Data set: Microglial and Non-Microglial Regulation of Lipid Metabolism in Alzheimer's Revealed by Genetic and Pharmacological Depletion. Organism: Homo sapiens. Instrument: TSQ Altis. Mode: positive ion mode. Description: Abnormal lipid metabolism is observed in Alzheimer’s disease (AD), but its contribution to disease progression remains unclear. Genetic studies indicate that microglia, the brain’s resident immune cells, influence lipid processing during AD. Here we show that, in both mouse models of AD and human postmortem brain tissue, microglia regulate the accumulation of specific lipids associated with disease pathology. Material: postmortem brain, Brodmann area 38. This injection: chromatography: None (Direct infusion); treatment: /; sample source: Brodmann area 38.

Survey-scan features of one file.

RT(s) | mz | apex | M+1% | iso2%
4 | 557.4 | 4.9e5 | - | -
6 | 590.6 | 2.9e5 | - | -
6 | 666.0 | 2.7e5 | - | -
7 | 597.0 | 3.4e5 | - | -
7 | 578.9 | 3.0e5 | - | -
7 | 610.3 | 2.7e5 | - | -
7 | 642.7 | 2.6e5 | - | -
8 | 613.6 | 4.8e5 | - | -
8 | 667.4 | 3.8e5 | - | -
8 | 589.8 | 3.2e5 | - | -
8 | 623.4 | 2.9e5 | - | -
18 | 570.9 | 4.2e5 | - | -
18 | 556.5 | 2.8e5 | - | -
19 | 643.4 | 5.4e5 | - | -
19 | 645.5 | 4.0e5 | - | -
19 | 612.9 | 3.0e5 | 60 | -
20 | 589.5 | 4.0e5 | - | -
20 | 669.1 | 3.6e5 | - | -
20 | 648.5 | 3.0e5 | - | -
20 | 824.9 | 2.8e5 | - | -
20 | 554.7 | 2.7e5 | - | -
21 | 550.3 | 4.3e5 | - | -
21 | 657.7 | 3.4e5 | - | -
21 | 905.3 | 2.9e5 | - | -
21 | 619.4 | 2.8e5 | - | -
21 | 906.1 | 2.8e5 | - | -
22 | 692.5 | 6.0e5 | - | -
22 | 637.4 | 4.5e5 | - | -
22 | 636.5 | 3.7e5 | - | -
22 | 616.8 | 3.6e5 | - | -
22 | 625.5 | 3.5e5 | - | -
22 | 598.2 | 2.7e5 | - | -
22 | 627.0 | 2.6e5 | - | -
23 | 709.7 | 3.6e5 | - | -
23 | 640.4 | 3.2e5 | - | -
23 | 635.6 | 2.9e5 | - | -
23 | 879.0 | 2.7e5 | - | -
24 | 609.4 | 3.2e5 | - | -
24 | 650.3 | 3.1e5 | - | -
24 | 656.6 | 2.9e5 | - | -
24 | 688.8 | 2.8e5 | - | -
25 | 852.4 | 3.4e5 | - | -
25 | 725.3 | 3.1e5 | - | -
25 | 927.9 | 3.0e5 | - | -
25 | 678.0 | 2.9e5 | - | -
25 | 625.8 | 2.9e5 | - | -
25 | 715.0 | 2.6e5 | - | -
26 | 914.8 | 5.7e5 | - | -
26 | 603.1 | 3.2e5 | - | -
26 | 961.9 | 3.2e5 | - | -
26 | 852.6 | 3.2e5 | - | -
26 | 707.8 | 3.0e5 | - | -
26 | 599.0 | 2.9e5 | - | -
26 | 617.5 | 2.8e5 | - | -
26 | 632.8 | 2.7e5 | - | -
26 | 641.9 | 2.7e5 | - | -
26 | 611.9 | 2.6e5 | - | -
26 | 717.6 | 2.6e5 | - | -
27 | 853.0 | 3.2e5 | 87 | -
27 | 745.2 | 2.7e5 | - | -
27 | 997.6 | 2.7e5 | - | -
27 | 664.4 | 2.7e5 | - | -
28 | 723.6 | 7.6e5 | - | -
28 | 665.1 | 3.1e5 | - | -
28 | 729.8 | 3.0e5 | - | -
28 | 597.0 | 3.0e5 | - | -
28 | 955.6 | 2.8e5 | - | -
28 | 951.7 | 2.6e5 | - | -
28 | 643.3 | 2.6e5 | - | -
29 | 595.4 | 5.3e5 | - | -
29 | 585.3 | 4.4e5 | - | -
29 | 942.5 | 2.8e5 | - | -
29 | 897.4 | 2.8e5 | - | -
29 | 899.3 | 2.7e5 | - | -
29 | 936.7 | 2.7e5 | - | -
30 | 822.1 | 3.1e5 | - | -
30 | 691.0 | 3.0e5 | - | -
30 | 863.1 | 2.7e5 | - | -
30 | 953.1 | 2.7e5 | - | -
31 | 635.3 | 5.6e5 | - | -
31 | 704.3 | 3.5e5 | - | -
31 | 831.8 | 3.3e5 | - | -
31 | 993.6 | 3.3e5 | - | -
31 | 745.7 | 2.9e5 | - | -
31 | 840.0 | 2.7e5 | - | -
31 | 706.0 | 2.7e5 | - | -
32 | 693.3 | 4.2e5 | - | -
32 | 726.3 | 2.7e5 | - | -
32 | 860.0 | 2.7e5 | - | -
33 | 512.3 | 4.2e5 | - | -
33 | 939.9 | 3.2e5 | - | -
33 | 721.8 | 3.1e5 | - | -
33 | 688.6 | 2.6e5 | - | -
33 | 634.8 | 2.6e5 | - | -
34 | 838.8 | 3.8e5 | - | -
34 | 673.2 | 3.2e5 | - | -
34 | 899.7 | 2.9e5 | - | -
34 | 634.4 | 2.9e5 | - | -
34 | 847.3 | 2.9e5 | - | -
34 | 941.9 | 2.6e5 | - | -
